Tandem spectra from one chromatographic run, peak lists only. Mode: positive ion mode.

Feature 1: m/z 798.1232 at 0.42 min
160.0756 / 100, 622.0295 / 18, 177.1026 / 16, 161.0786 / 13, 178.1055 / 3, 623.0343 / 3

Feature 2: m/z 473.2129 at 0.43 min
160.0756 / 100, 166.0721 / 18, 161.0784 / 12, 177.1017 / 9

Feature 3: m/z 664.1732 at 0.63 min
566.1932 / 100, 437.1541 / 92, 438.1573 / 31, 293.0996 / 30, 567.1974 / 29, 664.1721 / 29, 177.0326 / 27, 535.1254 / 16, 568.1925 / 15, 548.1811 / 14, 231.0442 / 11, 359.1029 / 10, 184.1000 / 10, 365.0842 / 9, 254.0637 / 8, 180.0884 / 8, 439.1559 / 8, 569.1974 / 8, 259.1093 / 7, 335.0872 / 7, 261.1249 / 6, 179.0472 / 6

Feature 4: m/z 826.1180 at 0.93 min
622.0280 / 100, 188.0706 / 25, 623.0317 / 16, 205.0968 / 11, 189.0735 / 3, 624.0308 / 3, 146.0611 / 2, 206.1008 / 2

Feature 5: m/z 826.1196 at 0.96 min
622.0295 / 100, 188.0705 / 20, 623.0330 / 17, 205.0957 / 15, 539.1385 / 12, 203.0478 / 4, 644.0108 / 3, 624.0355 / 3

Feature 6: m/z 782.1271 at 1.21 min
144.0803 / 100, 622.0297 / 25, 161.1072 / 17, 145.0844 / 16, 623.0266 / 4, 162.1091 / 2

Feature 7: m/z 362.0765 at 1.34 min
163.0388 / 100, 135.0444 / 18, 145.0283 / 12, 164.0444 / 9, 311.0465 / 8, 269.0331 / 6, 117.0343 / 5, 339.0367 / 4, 287.0446 / 4, 307.0842 / 3, 279.0185 / 3, 251.0248 / 3, 158.9973 / 3, 237.0052 / 3, 255.0172 / 2, 177.0078 / 2

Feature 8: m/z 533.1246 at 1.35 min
163.0392 / 100, 311.0447 / 35, 339.0407 / 32, 362.0766 / 23, 293.0367 / 16, 164.0405 / 13, 381.0531 / 10, 145.0300 / 10, 269.0335 / 8, 321.0287 / 8, 279.0182 / 6, 312.0434 / 6, 135.0419 / 5, 322.0322 / 5, 340.0424 / 5, 287.0461 / 4, 329.0434 / 4, 251.0230 / 4

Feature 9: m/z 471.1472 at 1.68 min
471.1454 / 100, 347.0974 / 19, 348.0992 / 9, 163.0449 / 7, 245.0685 / 5, 259.0790 / 5

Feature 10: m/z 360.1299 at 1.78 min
163.0387 / 100, 135.0441 / 19, 145.0285 / 15, 237.0060 / 9, 269.0336 / 8, 164.0391 / 7, 117.0340 / 5, 311.0460 / 5, 287.0424 / 5, 255.0209 / 4, 251.0255 / 4, 339.0444 / 4, 273.0303 / 4, 177.0084 / 3, 136.0451 / 3, 158.9948 / 3

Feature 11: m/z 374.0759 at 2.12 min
163.0388 / 100, 135.0444 / 20, 145.0295 / 17, 273.0281 / 11, 164.0406 / 9, 117.0343 / 6, 249.0276 / 5, 185.0169 / 4, 255.0142 / 4, 231.0187 / 3, 89.0390 / 3, 359.0667 / 3, 237.0068 / 3, 213.0068 / 2

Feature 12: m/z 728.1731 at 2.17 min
377.0844 / 100, 163.0390 / 45, 378.0882 / 14, 373.1796 / 7, 355.1010 / 6, 379.0970 / 5, 185.0242 / 3, 359.0758 / 3, 371.1632 / 3

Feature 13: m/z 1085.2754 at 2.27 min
377.0850 / 100, 378.0896 / 18, 163.0395 / 14, 355.1029 / 4, 164.0428 / 3, 379.0909 / 2

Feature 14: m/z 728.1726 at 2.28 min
377.0845 / 100, 163.0392 / 97, 378.0884 / 12, 164.0437 / 10, 359.0742 / 8, 355.1027 / 6, 215.0538 / 5, 185.0213 / 3, 393.0560 / 2, 135.0445 / 2, 429.0779 / 2

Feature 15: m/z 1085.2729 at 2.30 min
377.0852 / 100, 378.0869 / 20, 163.0403 / 15, 379.0908 / 6, 399.0710 / 2, 383.1280 / 2

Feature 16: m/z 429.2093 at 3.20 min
429.2099 / 100, 411.1975 / 13, 163.0408 / 12, 412.1963 / 4, 269.1414 / 4

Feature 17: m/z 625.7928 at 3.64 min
623.0323 / 100, 535.7621 / 61, 622.0293 / 59, 536.2629 / 39, 457.2052 / 25, 624.0331 / 17, 616.7870 / 15, 625.7924 / 14, 592.3846 / 13, 457.7090 / 13, 536.7643 / 12, 610.3956 / 11, 540.0072 / 10, 145.0498 / 10, 541.0086 / 10, 617.2905 / 8, 544.7636 / 6, 477.9882 / 6, 593.3873 / 5, 393.9712 / 5, 430.3311 / 5, 475.9916 / 4

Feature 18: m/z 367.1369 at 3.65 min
367.1370 / 100, 121.0998 / 4, 70.0656 / 2, 122.1023 / 2

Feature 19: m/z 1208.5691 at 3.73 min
303.0490 / 100, 273.0757 / 29, 304.0533 / 19, 465.1019 / 17, 435.1239 / 13, 1208.5684 / 9, 1046.5155 / 7, 274.0822 / 5, 466.1044 / 5, 436.1350 / 4, 611.1601 / 3

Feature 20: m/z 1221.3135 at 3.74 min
303.0501 / 100, 465.1031 / 15, 304.0532 / 15, 466.1057 / 4, 129.0546 / 3, 147.0651 / 2, 305.0556 / 2, 611.1608 / 2

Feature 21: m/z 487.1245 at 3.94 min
163.0387 / 100, 145.0274 / 19, 164.0435 / 17, 307.0799 / 8, 145.0470 / 7, 127.0392 / 7, 143.0696 / 5, 120.0824 / 5, 135.0448 / 5, 287.1134 / 4, 485.2293 / 4, 381.0769 / 4, 85.0282 / 4, 273.2209 / 3, 91.0406 / 3, 443.3130 / 3, 308.0853 / 3

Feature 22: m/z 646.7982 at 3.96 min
590.3685 / 100, 534.7528 / 94, 535.7572 / 75, 457.2046 / 57, 145.0498 / 52, 526.7541 / 49, 615.7798 / 48, 457.7097 / 47, 646.7964 / 46, 535.2580 / 42, 616.2792 / 35, 527.2524 / 33, 149.0947 / 32, 525.7471 / 32, 556.7682 / 31, 565.2651 / 27, 617.2909 / 26, 135.0820 / 26, 574.3745 / 24, 616.7838 / 24, 564.7606 / 24, 163.0592 / 22

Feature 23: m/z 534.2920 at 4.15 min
457.2060 / 100, 527.7644 / 63, 457.7070 / 34, 287.1247 / 29, 528.2621 / 25, 414.3400 / 19, 255.2107 / 17, 161.1320 / 15, 145.0487 / 12, 432.3469 / 10, 243.1009 / 9, 435.2748 / 8, 458.2052 / 8, 273.2243 / 7, 415.3411 / 7, 528.7638 / 6, 147.1155 / 6, 257.0795 / 6, 115.0387 / 5, 121.0998 / 5, 127.0388 / 4, 163.0579 / 4

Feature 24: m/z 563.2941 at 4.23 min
535.7615 / 100, 526.7565 / 45, 457.2067 / 41, 536.2640 / 36, 527.2576 / 15, 457.7089 / 14, 490.3549 / 13, 430.3327 / 12, 536.7651 / 11, 145.0497 / 10, 512.2435 / 10, 255.2099 / 9, 556.7674 / 8, 161.1331 / 8, 121.0643 / 8, 527.7589 / 6, 491.3565 / 5, 85.0293 / 5, 127.0388 / 4, 431.3343 / 4, 545.3478 / 4, 412.3217 / 4

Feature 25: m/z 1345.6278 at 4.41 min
415.3214 / 100, 416.3250 / 29, 577.3745 / 13, 417.3339 / 11, 295.1023 / 6, 578.3776 / 5, 163.0600 / 4, 325.1140 / 3, 579.3875 / 3, 273.2222 / 3, 401.3421 / 2, 418.3396 / 2, 133.0499 / 2

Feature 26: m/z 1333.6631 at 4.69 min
419.3521 / 100, 385.3477 / 71, 163.0576 / 35, 295.1026 / 32, 403.3538 / 25, 420.3558 / 22, 417.3365 / 19, 386.3505 / 19, 259.0832 / 17, 325.1117 / 15, 401.3419 / 15, 547.3932 / 9, 133.0490 / 9, 402.3450 / 9, 145.0475 / 8, 404.3555 / 7, 579.3777 / 6, 241.0737 / 6, 383.3368 / 6, 421.3601 / 5, 457.1587 / 5, 581.4067 / 5

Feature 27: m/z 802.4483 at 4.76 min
802.4487 / 100, 613.2647 / 59, 490.1968 / 32, 514.3694 / 28, 645.2947 / 23, 652.2495 / 18, 337.1166 / 15, 634.2371 / 14, 325.1181 / 13, 449.1939 / 13, 450.2000 / 13, 522.2258 / 13, 491.2042 / 12, 204.0644 / 11, 448.1877 / 11, 166.0861 / 10, 523.2328 / 9, 492.2130 / 9, 460.1860 / 8, 614.2673 / 8, 757.3064 / 8, 357.1434 / 8

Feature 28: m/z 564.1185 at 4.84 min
273.0769 / 100, 519.2584 / 81, 295.0582 / 51, 153.0183 / 48, 347.0451 / 33, 315.1938 / 27, 459.2336 / 21, 520.2599 / 20, 329.0359 / 18, 147.0460 / 18, 148.0439 / 15, 365.0514 / 14, 323.0427 / 11

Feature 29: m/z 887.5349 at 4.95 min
887.5339 / 100, 243.1333 / 3, 515.2996 / 3, 516.2982 / 2, 532.3270 / 2, 350.2237 / 2, 328.2241 / 2, 722.4473 / 1, 740.4705 / 1, 225.1239 / 1, 237.1348 / 1, 356.2146 / 1, 351.2190 / 1, 212.1406 / 1, 322.2319 / 1, 723.4537 / 1, 609.3741 / 1

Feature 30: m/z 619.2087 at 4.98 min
540.0049 / 100, 558.0180 / 38, 477.9898 / 37, 393.9713 / 23, 455.9877 / 22, 475.9954 / 22, 415.9728 / 15, 145.0503 / 11, 413.9767 / 11, 351.9619 / 10, 163.0606 / 9, 541.0065 / 8, 331.9544 / 8, 289.9440 / 7, 395.9637 / 5, 269.9386 / 5, 309.9516 / 4, 287.9472 / 4, 333.9477 / 4, 349.9637 / 4, 457.9831 / 4, 97.0289 / 4

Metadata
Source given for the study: food metagenome
Mass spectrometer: maXis
Extract: ethanol
Material: tomato
Method: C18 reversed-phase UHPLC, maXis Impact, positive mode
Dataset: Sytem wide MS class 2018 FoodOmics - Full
